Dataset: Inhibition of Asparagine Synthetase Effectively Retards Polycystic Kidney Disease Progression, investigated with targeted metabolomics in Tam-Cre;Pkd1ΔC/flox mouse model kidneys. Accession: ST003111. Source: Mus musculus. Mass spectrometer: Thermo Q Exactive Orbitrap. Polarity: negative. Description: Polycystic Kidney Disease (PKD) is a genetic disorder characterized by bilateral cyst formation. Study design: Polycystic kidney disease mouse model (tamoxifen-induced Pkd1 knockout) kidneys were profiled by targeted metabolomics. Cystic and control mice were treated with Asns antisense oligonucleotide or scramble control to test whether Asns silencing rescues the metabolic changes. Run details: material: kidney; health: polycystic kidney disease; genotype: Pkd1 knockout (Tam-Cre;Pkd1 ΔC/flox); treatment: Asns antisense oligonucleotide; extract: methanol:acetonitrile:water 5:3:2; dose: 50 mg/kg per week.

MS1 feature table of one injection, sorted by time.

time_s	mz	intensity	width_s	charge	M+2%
36	145.051	2.2e5	3	-	-
36	290.099	1.9e5	3	-	-
36	422.071	1.6e5	1	-	-
36	266.005	1.5e5	2	-	-
36	264.073	1.4e5	2	-	-
36	252.055	1.3e5	3	-	-
36	455.060	1.1e5	1	-	-
36	343.020	1.0e5	2	-	-
36	496.108	8.0e4	1	-	-
36	113.061	7.1e4	3	-	-
36	185.045	7.0e4	2	-	-
36	229.012	7.5e5	2	-	-
36	244.023	6.5e5	2	-	-
36	176.936	6.2e5	2	-	-
36	648.199	4.5e5	2	1	-
36	401.109	3.6e5	2	-	-
36	174.052	3.5e5	2	-	-
36	185.057	3.2e5	2	-	-
36	274.105	3.1e5	2	-	-
36	560.140	2.9e5	2	-	-
36	333.059	2.7e5	2	-	-
36	523.058	2.2e5	2	-	-
36	355.088	2.1e5	2	-	-
36	219.062	1.8e5	2	-	-
36	114.020	1.5e5	5	-	-
36	261.028	1.5e5	2	-	-
36	258.038	1.4e5	2	-	-
36	230.007	1.3e5	1	-	-
36	251.052	1.2e5	2	-	-
36	533.105	1.0e5	1	-	-
36	234.972	1.0e5	2	-	-
36	98.974	9.9e4	2	-	-
36	276.084	8.9e4	1	-	-
36	322.078	8.9e4	2	-	-
36	157.051	8.3e4	2	-	-
36	206.002	8.1e4	2	-	-
37	131.035	6.9e5	2	-	-
37	244.976	6.7e5	2	-	-
37	102.056	6.1e5	2	-	-
37	387.117	5.8e5	2	1	-
